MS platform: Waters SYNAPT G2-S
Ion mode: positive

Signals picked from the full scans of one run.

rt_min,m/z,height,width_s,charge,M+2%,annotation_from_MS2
9.03,401.223,6.0e2,7,-,-,
9.08,595.294,5.9e2,7,-,-,
9.08,124.021,4.9e2,6,-,-,
9.10,533.648,1.3e3,14,-,-,
9.15,395.231,1.1e3,6,-,-,
9.15,391.200,5.2e2,3,-,-,
9.16,384.224,8.3e2,6,-,-,
9.17,280.089,8.2e2,52,-,-,
9.18,136.059,6.4e2,10,-,-,
9.18,385.228,1.1e3,25,-,-,
9.18,139.999,4.6e2,6,-,-,
9.21,924.207,6.1e2,12,-,-,
9.22,461.622,9.7e2,12,-,-,
9.22,124.021,6.1e2,11,-,-,
9.28,1100.294,6.2e2,3,-,-,
9.28,533.645,4.7e2,6,-,-,
9.28,550.652,1.2e3,4,-,-,
9.33,625.283,5.8e2,10,-,-,
9.39,609.309,2.6e3,10,1,-,
9.41,280.093,5.6e2,9,-,-,
9.48,535.157,8.3e2,17,-,-,
9.48,533.648,7.9e2,13,-,-,
9.49,1068.302,1.1e3,11,1,-,
9.51,534.655,2.1e3,12,-,-,
9.57,475.636,5.4e3,11,2,-,
9.57,950.265,5.3e3,9,-,-,
9.57,428.026,2.7e3,31,-,-,
9.57,365.268,4.8e2,11,-,-,
9.60,507.990,1.2e3,28,-,-,
9.60,384.224,5.0e2,11,-,-,
9.60,261.120,5.0e2,22,-,-,
9.62,768.103,2.6e3,36,1,-,
9.62,384.554,1.9e3,13,-,-,
9.68,385.228,1.2e3,25,-,-,
9.70,379.247,5.7e2,6,-,-,
9.71,346.269,6.0e2,4,-,-,
9.73,367.247,2.2e3,6,1,-,
9.73,226.211,9.7e2,6,-,-,
9.73,357.268,6.7e2,14,-,-,
9.73,136.059,6.3e2,35,-,-,
9.73,399.207,6.0e2,13,-,-,
9.74,345.267,2.5e3,7,-,-,
9.74,383.213,8.0e2,43,-,-,
9.78,327.226,5.6e2,22,-,-,
9.78,1034.356,4.5e2,14,-,-,
9.78,599.490,1.0e3,17,-,-,
9.78,625.503,5.1e2,13,-,-,
9.80,951.260,6.6e2,10,-,-,
9.81,536.162,6.5e2,16,-,-,
9.85,240.227,4.0e4,9,1,-,
9.85,343.287,1.5e4,9,1,-,
9.85,517.682,6.4e2,14,-,-,
9.85,1071.327,6.0e2,15,-,-,
9.88,365.269,2.2e4,9,1,-,
9.88,381.242,7.8e3,9,1,-,
9.88,527.664,8.7e2,24,-,-,
9.91,575.488,7.8e2,20,-,-,
9.91,600.491,7.4e2,10,-,-,
10.03,526.676,1.8e3,19,-,-,
10.03,535.679,1.3e3,10,2,-,
10.03,476.153,6.0e2,13,-,-,
10.07,365.281,9.3e3,28,-,-,
10.07,1070.354,1.5e3,24,1,-,
10.10,951.297,6.6e2,8,-,-,
10.10,345.278,6.5e2,21,-,-,
10.13,527.178,8.8e2,17,-,-,
10.13,367.261,4.7e2,21,-,-,
10.25,226.218,4.7e2,19,-,-,
10.28,240.235,1.6e4,30,1,-,
10.28,978.329,4.5e3,11,1,-,C35H63N7O17P3S+
10.28,489.668,4.2e3,8,2,-,
10.28,366.284,1.9e3,32,-,-,
10.32,343.299,6.1e3,26,1,-,C19H39N2O3+
10.32,381.255,4.3e3,32,1,16,
10.32,707.571,4.5e2,24,-,-,
10.40,230.250,9.7e2,16,-,-,
10.40,302.290,5.4e2,27,-,-,
10.44,1026.325,7.4e2,10,-,-,
10.44,150.114,4.9e2,102,-,-,
10.47,502.675,6.6e3,8,2,-,
10.47,1004.344,5.6e3,16,1,15,C37H65N7O17P3S+
10.47,626.532,5.7e2,24,-,-,
10.47,187.146,5.6e2,17,-,-,
10.47,379.260,4.3e2,15,-,-,
10.50,517.699,1.1e3,32,-,-,
10.50,510.692,5.4e2,39,2,-,
10.62,547.361,1.6e5,7,1,9,
10.62,546.657,6.0e3,21,2,-,
10.62,1054.296,2.5e3,14,-,-,
10.62,1073.332,1.9e3,7,1,22,
10.62,270.232,1.2e3,14,-,-,
10.62,373.310,1.0e3,14,-,-,
10.62,95.086,6.7e2,14,-,-,
10.62,133.103,6.0e2,25,-,-,
10.62,497.345,5.9e2,27,-,-,
10.62,189.165,4.6e2,25,-,-,
10.62,161.135,4.5e2,19,-,-,
10.66,1054.361,5.5e5,12,1,16,
10.66,527.684,1.4e5,17,2,-,
10.66,768.129,5.8e4,14,1,9,C21H37N7O16P3S+
10.66,428.040,3.5e4,14,1,3,
10.66,508.007,2.4e4,14,1,-,
10.66,445.292,1.8e4,14,1,-,
10.66,1076.343,1.6e4,23,1,16,
10.66,384.568,1.2e4,23,2,-,
10.66,287.240,7.2e3,14,1,-,
10.66,261.129,6.5e3,17,1,-,
10.66,203.182,3.9e3,14,-,-,
10.66,667.319,3.8e3,14,1,-,
10.66,136.064,3.8e3,19,-,-,
10.66,649.310,2.9e3,17,1,-,
10.66,645.338,2.8e3,9,1,-,
10.66,538.673,2.7e3,30,2,-,
10.66,410.030,2.6e3,14,-,-,
10.66,341.096,2.3e3,19,-,-,
10.66,541.275,2.2e3,9,-,-,
10.66,274.184,2.1e3,14,-,-,
10.66,627.329,2.0e3,14,-,-,
10.66,563.256,1.6e3,8,-,-,
10.66,1073.835,1.2e3,12,2,-,
10.66,367.574,9.3e2,8,-,-,
10.66,159.061,9.3e2,19,-,-,
10.66,592.065,9.1e2,21,-,-,
10.66,518.677,7.9e2,9,-,-,
10.66,330.064,7.8e2,17,-,-,
10.66,383.272,5.7e2,10,-,-,
10.66,119.087,5.2e2,32,-,-,
10.66,187.148,4.7e2,35,-,-,
10.66,194.119,4.4e2,57,-,-,
10.69,1030.360,9.8e3,10,1,15,
10.69,1092.313,1.9e3,14,1,36,
10.69,523.361,1.5e3,14,-,-,
10.69,1052.345,1.3e3,21,1,-,
10.69,1084.323,6.3e2,25,2,-,
10.69,171.119,5.6e2,24,-,-,
10.69,790.106,5.3e2,34,-,-,
10.73,515.684,5.2e3,14,2,-,
10.73,254.214,1.0e3,16,-,-,
10.76,268.266,3.0e4,15,1,1,
10.76,371.330,1.5e4,13,1,-,
10.76,228.271,6.2e2,21,-,-,
10.76,1056.660,4.3e2,16,-,-,
10.79,547.161,1.6e3,9,-,-,
10.79,1005.355,7.4e2,51,-,-,
10.79,1070.359,5.2e2,32,-,-,
10.79,1095.815,4.7e2,20,-,-,
10.79,131.087,4.6e2,23,-,-,
10.85,1098.324,1.6e3,49,-,-,
10.85,496.344,7.5e2,9,-,-,
10.85,447.295,6.3e2,19,-,-,
10.85,1020.377,4.8e2,32,-,-,
10.85,385.308,4.6e2,69,-,-,
10.88,523.264,1.1e3,11,-,-,
10.88,413.341,4.6e2,27,-,-,
10.88,252.199,4.6e2,51,-,-,
10.92,545.248,8.6e2,13,-,-,
10.92,385.569,8.4e2,45,-,-,
10.92,1058.380,7.2e2,17,-,-,
10.92,881.513,5.6e2,23,-,-,
10.92,1095.316,4.6e2,34,1,-,
10.92,1085.331,4.6e2,29,-,-,
10.95,1099.325,6.9e2,46,-,-,
10.98,149.061,7.1e2,23,-,-,
10.98,510.690,5.3e2,25,-,-,
10.98,111.093,4.4e2,15,-,-,
11.07,212.202,4.6e2,29,-,-,
11.10,503.684,6.9e3,17,2,-,
11.10,1006.360,6.9e3,21,1,12,
11.10,229.088,4.4e3,53,1,-,
11.10,1028.338,8.3e2,21,1,-,
11.10,397.293,5.9e2,19,1,-,
11.14,566.735,6.2e2,34,-,-,
11.14,882.522,6.2e2,19,-,-,
11.14,281.251,4.5e2,29,-,-,
11.17,171.150,5.9e2,11,-,-,
11.20,504.686,9.6e2,25,-,-,
11.20,1099.342,5.3e2,27,-,-,
11.26,1092.324,6.6e2,15,-,-,
11.33,279.234,9.5e2,38,-,-,
11.33,1032.368,4.9e2,58,-,-,
11.33,859.536,4.5e2,43,1,-,
11.36,623.511,1.1e3,21,-,-,
11.36,393.312,9.6e2,34,-,-,
11.36,523.264,7.0e2,13,-,-,
11.36,547.165,6.9e2,17,-,-,
11.39,601.517,1.6e3,38,-,-,
11.39,517.699,1.1e3,53,-,-,
11.39,1078.353,6.8e2,76,-,-,
11.39,978.336,4.7e2,21,-,-,
11.51,784.524,9.6e2,23,-,-,
11.51,882.530,9.6e2,19,-,-,
11.51,244.229,6.8e2,51,-,-,
11.51,567.233,4.8e2,34,-,-,
11.55,539.356,6.2e2,11,-,-,
11.55,873.495,5.8e2,49,1,-,
11.58,1020.376,1.3e4,27,1,14,
11.58,601.509,1.1e3,17,-,-,
11.58,569.308,1.0e3,15,1,-,
11.58,770.134,9.8e2,21,-,-,
11.58,411.306,9.8e2,33,-,-,
11.58,429.046,8.2e2,43,1,-,
11.58,410.031,5.4e2,40,-,-,
11.58,1034.403,5.1e2,23,-,-,
11.58,471.332,4.4e2,17,-,-,
11.61,510.691,1.0e4,27,2,-,
11.61,329.253,9.5e2,112,1,-,
11.61,421.226,6.0e2,15,-,-,
11.61,621.287,5.3e2,43,-,-,
11.61,327.237,4.8e2,23,-,-,
11.65,319.288,7.6e2,25,-,-,
11.65,459.181,7.5e2,13,-,-,
11.65,513.373,6.7e2,13,1,-,
11.65,591.282,5.8e2,13,-,-,
11.65,538.674,5.8e2,17,-,-,
11.65,480.282,5.8e2,19,-,-,
11.65,443.209,5.2e2,29,-,-,
11.65,859.527,5.1e2,32,-,-,
11.65,357.243,4.3e2,13,-,-,
11.70,1042.358,1.3e3,31,1,-,
11.70,385.570,6.4e2,34,-,-,
11.70,151.041,5.7e2,46,-,-,
11.74,539.348,5.0e2,27,-,-,
11.77,363.314,3.2e3,15,-,-,
11.77,296.297,2.9e3,29,-,-,
11.77,399.361,2.5e3,15,1,-,
11.77,523.306,2.3e3,17,1,-,
11.77,385.296,2.1e3,21,-,-,
11.77,595.324,1.6e3,19,1,-,
11.77,617.303,9.7e2,15,-,-,
11.77,503.209,8.3e2,15,-,-,
11.77,513.377,6.8e2,23,-,-,
11.77,403.324,5.1e2,23,-,-,
11.77,253.255,4.5e2,33,-,-,
11.80,885.562,5.2e2,13,-,-,
11.83,407.340,2.1e3,17,1,-,
11.83,429.321,1.8e3,21,-,-,
11.83,567.333,1.8e3,7,1,-,
11.83,424.366,1.1e3,9,-,-,
11.83,551.296,8.1e2,11,-,-,
11.83,504.191,6.1e2,11,-,-,
11.83,573.280,5.6e2,9,-,-,
11.83,452.399,4.8e2,19,-,-,
11.89,936.574,1.1e3,23,1,-,
11.89,1077.328,5.9e2,27,-,-,
11.89,408.374,5.5e2,17,-,-,
11.89,401.268,5.0e2,17,-,-,
11.89,364.316,4.7e2,25,-,-,
11.92,645.338,4.5e3,21,1,11,
11.92,667.321,2.2e3,17,1,-,
11.92,468.394,2.0e3,11,1,-,
11.92,892.548,1.6e3,21,1,-,
11.92,473.349,9.4e2,11,-,-,
11.92,517.376,7.5e2,10,-,-,
11.92,804.505,6.9e2,8,-,-,
11.92,297.301,6.1e2,27,-,-,
11.92,611.363,4.8e2,27,-,-,
11.92,429.041,4.6e2,49,-,-,
11.92,399.285,4.6e2,19,-,-,
11.96,512.420,2.1e3,15,-,-,
11.96,848.521,1.5e3,34,1,-,
11.96,620.784,6.5e2,78,-,-,
11.96,611.353,5.2e2,27,-,-,
11.99,429.324,1.3e3,21,-,-,
11.99,556.446,1.3e3,17,-,-,
11.99,760.470,9.9e2,13,-,-,
11.99,548.360,6.2e2,19,-,-,
11.99,683.296,5.7e2,23,1,-,
11.99,583.311,4.8e2,43,-,-,
12.02,399.253,3.5e3,36,-,-,
12.02,577.313,1.5e3,9,-,-,
12.02,299.165,1.0e3,36,-,-,
12.02,804.494,8.9e2,29,-,-,
12.02,980.604,6.1e2,36,-,-,
12.02,644.500,5.2e2,21,-,-,
12.02,334.224,5.0e2,38,-,-,
12.02,599.295,4.8e2,33,-,-,
12.02,488.362,4.3e2,38,-,-,
12.06,621.339,2.2e3,21,1,12,
12.06,643.319,1.3e3,17,-,-,
12.06,523.362,5.6e2,17,-,-,
12.06,322.313,5.1e2,29,-,-,
12.06,425.376,4.9e2,31,-,-,
12.06,365.280,4.8e2,70,-,-,
12.06,444.336,4.7e2,15,-,-,
12.06,1007.350,4.6e2,23,-,-,
12.11,304.303,5.1e2,42,-,-,
12.11,473.329,4.7e2,21,-,-,
12.11,105.035,4.4e2,62,-,-,
12.14,627.327,3.9e3,17,1,-,
12.14,649.310,2.7e3,8,1,-,
12.14,518.701,2.1e3,19,-,-,
12.14,600.474,8.8e2,23,1,-,
12.14,665.282,7.4e2,8,-,-,
12.14,400.258,5.9e2,19,-,-,
12.14,812.541,5.6e2,17,-,-,
12.14,265.255,5.5e2,36,-,-,
12.14,685.382,5.4e2,27,-,-,
12.18,1034.390,1.2e4,25,1,17,
12.18,425.321,8.1e2,32,-,-,
12.18,1058.374,5.6e2,19,-,-,
12.18,427.310,5.2e2,92,-,-,
12.18,804.485,5.2e2,21,-,-,
12.21,325.215,9.3e2,47,-,-,
12.21,163.077,5.9e2,33,-,-,
12.21,536.670,5.8e2,13,-,-,
12.21,629.536,5.8e2,11,-,-,
12.21,652.539,5.4e2,13,-,-,
12.24,517.699,9.1e3,25,2,-,
12.24,527.391,8.7e2,23,-,-,
12.24,649.531,5.6e2,13,-,-,
12.28,519.199,7.4e2,15,-,-,
12.28,413.292,6.4e2,57,-,-,
12.28,622.337,5.2e2,25,-,-,
12.33,603.327,1.7e3,13,1,-,
12.33,805.494,7.1e2,15,-,-,
12.33,910.551,5.7e2,61,-,-,
12.33,365.138,5.6e2,38,-,-,
12.33,578.514,5.3e2,19,-,-,
12.33,566.734,4.8e2,11,-,-,
12.33,1132.462,4.7e2,31,-,-,
12.37,625.306,9.2e2,13,-,-,
12.37,445.297,5.7e2,19,-,-,
12.40,859.534,1.3e3,23,-,-,
12.40,688.524,4.4e2,19,-,-,
12.43,335.128,1.5e3,36,-,-,
12.43,787.524,5.9e2,11,-,-,
12.43,1021.391,5.7e2,21,-,-,
12.47,857.521,1.8e3,62,-,-,
12.47,149.025,1.7e3,38,-,-,
12.47,341.305,1.1e3,23,-,-,
12.47,556.441,5.5e2,29,-,-,
12.50,332.334,4.8e3,40,1,-,
12.50,923.517,6.4e2,40,-,-,
12.50,583.326,4.9e2,9,-,-,
12.56,510.694,1.1e3,17,-,-,
12.56,883.547,9.3e2,34,-,-,
12.56,886.546,5.1e2,29,-,-,
12.56,766.537,4.3e2,30,-,-,
12.56,526.435,4.3e2,11,-,-,
12.59,402.361,9.9e2,23,1,-,
12.59,822.530,8.6e2,9,-,-,
12.59,613.522,5.3e2,13,-,-,
12.59,327.237,4.7e2,84,-,-,
12.59,810.564,4.5e2,15,-,-,
12.59,687.486,4.3e2,42,-,-,
12.62,597.337,2.7e3,19,1,-,
12.62,619.320,1.1e3,13,-,-,
12.62,898.506,9.7e2,25,-,-,
12.62,523.362,6.7e2,33,-,-,
12.62,599.468,4.3e2,15,-,-,
12.66,603.327,1.6e3,11,-,-,
12.66,682.528,7.1e2,43,-,-,
12.66,546.406,6.0e2,15,-,-,
12.66,502.380,5.1e2,36,-,-,
12.66,385.242,5.0e2,27,-,-,
12.69,499.362,6.0e2,21,-,-,
12.74,283.266,1.3e3,59,-,-,
12.74,760.519,6.3e2,17,-,-,
12.74,347.317,6.1e2,13,-,-,
12.74,861.544,5.8e2,40,-,-,
12.74,607.359,5.3e2,59,-,-,
12.78,284.334,1.3e4,46,-,-,
12.78,812.538,9.5e2,36,-,-,
12.78,468.386,4.9e2,27,-,-,
12.78,787.587,4.6e2,25,-,-,
12.78,711.499,4.5e2,42,-,-,
12.81,391.345,1.1e3,15,-,-,
12.81,822.536,7.2e2,42,-,-,
12.81,413.328,7.1e2,8,-,-,
12.81,579.529,5.8e2,17,-,-,
12.81,761.520,5.1e2,48,-,-,
12.81,392.349,4.9e2,11,-,-,
12.85,579.328,2.3e3,11,-,-,
12.85,601.310,1.4e3,8,-,-,
12.85,551.337,5.5e2,15,-,-,
12.85,722.509,4.9e2,40,-,-,
12.88,523.476,1.7e3,111,-,-,
12.88,652.544,1.2e3,34,-,-,
12.88,809.521,1.1e3,40,-,-,
12.88,605.553,6.3e2,50,-,-,
12.88,413.296,6.2e2,25,-,-,
12.88,435.372,6.0e2,36,-,-,
12.88,361.277,5.1e2,33,-,-,
12.91,324.329,2.0e3,13,-,-,
12.91,601.304,7.1e2,17,-,-,
12.91,927.716,7.0e2,11,-,-,
12.91,813.543,6.5e2,23,-,-,
12.91,428.396,6.3e2,21,-,-,
12.91,555.297,5.4e2,57,-,-,
12.91,339.232,4.9e2,15,-,-,
12.91,417.340,4.5e2,25,-,-,
12.97,427.393,1.3e3,23,-,-,
12.97,594.766,1.1e3,42,2,-,
12.97,1188.527,1.0e3,29,1,-,
12.97,617.517,9.9e2,48,-,-,
12.97,905.515,4.9e2,52,-,-,
12.97,409.262,4.9e2,54,-,-,
12.97,884.529,4.7e2,19,-,-,
13.00,808.518,2.0e3,42,-,-,
13.00,465.361,8.9e2,31,-,-,
